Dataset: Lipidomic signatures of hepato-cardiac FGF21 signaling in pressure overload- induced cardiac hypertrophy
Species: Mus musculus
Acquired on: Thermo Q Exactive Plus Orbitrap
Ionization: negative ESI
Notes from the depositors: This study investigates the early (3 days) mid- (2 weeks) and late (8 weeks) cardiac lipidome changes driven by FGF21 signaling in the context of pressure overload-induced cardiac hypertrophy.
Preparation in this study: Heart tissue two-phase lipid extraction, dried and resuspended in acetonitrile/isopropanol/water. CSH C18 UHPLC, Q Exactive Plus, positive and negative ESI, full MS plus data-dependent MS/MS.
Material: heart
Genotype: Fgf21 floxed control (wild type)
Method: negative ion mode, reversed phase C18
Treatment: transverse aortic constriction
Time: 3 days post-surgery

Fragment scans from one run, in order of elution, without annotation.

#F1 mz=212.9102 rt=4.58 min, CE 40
118.9229	999
212.9107	268
192.9896	76
112.9844	53
68.9942	50
144.9893	38
116.9945	35

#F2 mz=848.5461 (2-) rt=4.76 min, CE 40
788.5251	999
279.2329	308
303.2322	292
277.2163	164
301.2174	48

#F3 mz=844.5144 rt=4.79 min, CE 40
327.2331	999
279.2334	758
844.5203	666
78.9574	276
283.2440	231
323.2466	159
652.9163	141
262.3076	127
115.9194	121

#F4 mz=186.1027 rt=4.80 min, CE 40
186.1029	999
170.0714	222
115.9194	148
99.9244	136
145.0759	45
116.9945	38
158.8922	38
127.8879	36
142.8970	31
111.8933	28
101.9227	27
100.9243	19
66.0294	17
67.0430	15

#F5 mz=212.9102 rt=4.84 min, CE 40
118.9229	999
212.9104	281
192.9901	100
68.9941	46
144.9894	40
164.9957	37
112.9843	33
116.9945	30

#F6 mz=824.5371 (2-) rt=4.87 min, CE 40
764.5164	999
227.2012	247
228.2047	202
328.2363	179
327.2343	99
763.5179	81
329.2396	76
168.0419	44
453.2823	42
229.2092	41
284.2468	36
1030.0797	34
1259.0900	32

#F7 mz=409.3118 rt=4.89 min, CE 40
409.3125	999
393.2819	41
118.9227	22
252.9892	16
377.0356	16
304.9797	16
285.0067	14
67.0894	13

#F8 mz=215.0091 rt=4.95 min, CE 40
215.0100	999
144.0079	117
194.9869	86
166.9922	69
120.9211	45
195.0070	39
116.9944	39
128.9946	38
99.9240	29
115.9192	29
199.8508	22
171.0194	20
175.0007	20
126.9988	20
147.0057	17
130.9943	15
171.1008	15
53.9773	14

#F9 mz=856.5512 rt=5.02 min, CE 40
327.2332	999
796.5306	844
78.9575	391
486.2967	259
283.2440	223
403.4108	132
342.3794	126
461.3681	116
373.9714	109

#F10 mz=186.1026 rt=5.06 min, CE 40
186.1028	999
170.0715	194
99.9244	131
115.9195	129
145.0758	60
127.8884	41
116.9939	37
100.9245	34
111.8931	25
158.8923	21
113.0877	16

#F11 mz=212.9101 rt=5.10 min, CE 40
118.9229	999
212.9103	247
192.9903	132
164.9958	68
116.9945	50
144.9897	49
68.9942	49
172.9852	44
112.9843	41
193.0080	33

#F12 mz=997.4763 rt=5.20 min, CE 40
149.9359	999
91.9299	831
90.9320	825
90.9223	509
193.9256	395
107.9248	272
109.9406	196
192.9285	188
93.9457	145
147.9200	143
89.9244	135
146.9222	80
486.2639	72
789.4290	69
507.1597	67
246.2242	66
184.1854	58
267.7905	55

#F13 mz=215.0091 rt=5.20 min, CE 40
215.0100	999
144.0080	112
194.9870	99
166.9918	79
128.9946	49
116.9943	47
195.0066	39
174.9997	32
171.0188	26
154.9944	21
115.9191	20
171.1016	19
92.9943	18
126.9984	18
147.0054	16
167.0105	15
130.9940	14
78.9845	14

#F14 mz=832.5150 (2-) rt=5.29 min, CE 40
281.2481	999
745.4836	837
152.9947	508
832.5171	449
417.2420	306
435.2532	122
327.2331	95
772.5324	80
932.9106	46
907.8896	42
268.9963	40
1144.5188	38
659.7708	38
230.5270	36
524.6360	35
164.8899	35
304.0919	34
124.7871	34

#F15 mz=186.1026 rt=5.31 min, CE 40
186.1029	999
170.0714	186
116.9945	57
145.0759	52
99.9240	35
68.9511	33
142.8969	31
158.8919	29
166.9921	27
92.9940	24
97.9300	22
156.1889	21
184.2262	18

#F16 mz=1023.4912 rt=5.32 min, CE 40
149.9358	999
90.9319	804
91.9299	802
90.9221	504
193.9258	473
107.9249	258
93.9456	160
192.9281	145
109.9407	121
147.9203	87
146.9220	75
108.9328	68
688.4031	67
148.9375	65
778.5367	60
1003.2813	59
232.1527	58
125.1044	56

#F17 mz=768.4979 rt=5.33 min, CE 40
327.2343	999
283.2430	378
78.9575	336
768.5032	290
458.2654	159
140.0107	93
575.9329	80
59.0121	75
184.9651	74
176.8294	73
187.9051	73
513.2554	71
607.6599	71
113.8555	69
300.6760	67

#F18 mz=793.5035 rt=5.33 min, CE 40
793.5074	999
327.2341	728
255.2336	678
78.9575	239
152.9941	213
283.2437	197
299.7666	103
318.7442	94
705.2952	92
141.1484	87

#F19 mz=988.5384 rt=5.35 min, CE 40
115.9193	999
158.9744	258
116.9275	40
99.9242	31

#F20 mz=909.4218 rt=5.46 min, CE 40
78.9574	999
553.1871	442
196.0369	123
187.8918	116
270.9641	114
817.4138	113
529.2982	112
140.0103	104
118.0857	94
90.0577	90
184.2332	86

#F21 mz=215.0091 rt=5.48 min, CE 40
215.0100	999
144.0080	130
194.9871	114
166.9918	98
128.9943	52
116.9944	50
195.0046	39
175.0003	35
147.0047	23
126.9992	18
171.0186	18
130.9933	17
68.9880	16
198.1550	16
87.0535	14

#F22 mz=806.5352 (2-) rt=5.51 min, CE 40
746.5162	999
327.2333	484
255.2338	247
806.5268	177
719.4660	159
436.2834	122
152.9942	122
391.2306	66
570.1239	64
240.8772	63
383.7401	60
627.6714	57
250.2705	54
216.2705	53
199.9019	50
163.1632	48

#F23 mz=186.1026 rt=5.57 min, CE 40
186.1029	999
170.0713	160
115.9192	64
145.0759	62
99.9245	52
116.9942	40
166.9916	26
70.0699	26
97.9298	25
158.8924	23
142.8963	18
74.9132	16
76.0579	16
94.0767	16
61.0360	15
146.1370	15

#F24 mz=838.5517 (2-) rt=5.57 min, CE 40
778.5321	999
328.2369	204
327.2338	175
241.2172	166
242.2209	158
329.2426	94
777.5316	82
284.2473	54
243.2238	50
776.5244	45
283.2435	44
168.0416	37
152.9928	30

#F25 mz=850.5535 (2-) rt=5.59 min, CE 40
790.5372	999
253.2176	286
329.2487	274
255.2326	51
168.0421	47
327.2317	37

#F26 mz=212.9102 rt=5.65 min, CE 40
118.9229	999
212.9106	248
192.9904	167
173.0012	70
112.9843	52
144.9896	51
68.9941	47
116.9946	42
164.9962	39
172.9856	38
152.9946	33
193.0072	32

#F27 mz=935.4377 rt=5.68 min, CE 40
78.9575	999
579.2023	330
196.0383	197
843.4259	171
535.2130	116
270.9670	99
627.1989	79
279.2328	65
551.2081	57
533.2006	57
140.0103	54
152.9953	54
583.2004	53
337.7201	48
803.4896	48
288.9766	47
194.0218	46
658.0366	43

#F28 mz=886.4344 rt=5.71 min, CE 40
78.9575	999
196.8943	482
886.4338	356
279.2324	270
179.8913	269
99.9242	257
542.1973	233
826.3901	157
868.4246	149
115.9193	148
152.9947	140
180.8990	112
98.9475	87
114.9481	62
839.3987	54
236.9278	53
196.0367	49
204.9233	48

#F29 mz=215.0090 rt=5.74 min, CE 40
215.0100	999
144.0081	109
194.9868	90
166.9917	78
116.9944	60
195.0061	45
128.9942	34
130.9937	27
175.0009	24
171.0193	20
139.1844	18
99.0037	16
122.9764	16
136.8800	14
72.9835	13

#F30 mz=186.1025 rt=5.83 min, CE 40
186.1028	999
170.0712	210
145.0761	44
158.8907	37
116.9943	32
99.9246	30
142.8972	29
166.9912	27
115.9191	27
83.9066	26
67.9739	22
57.0669	20
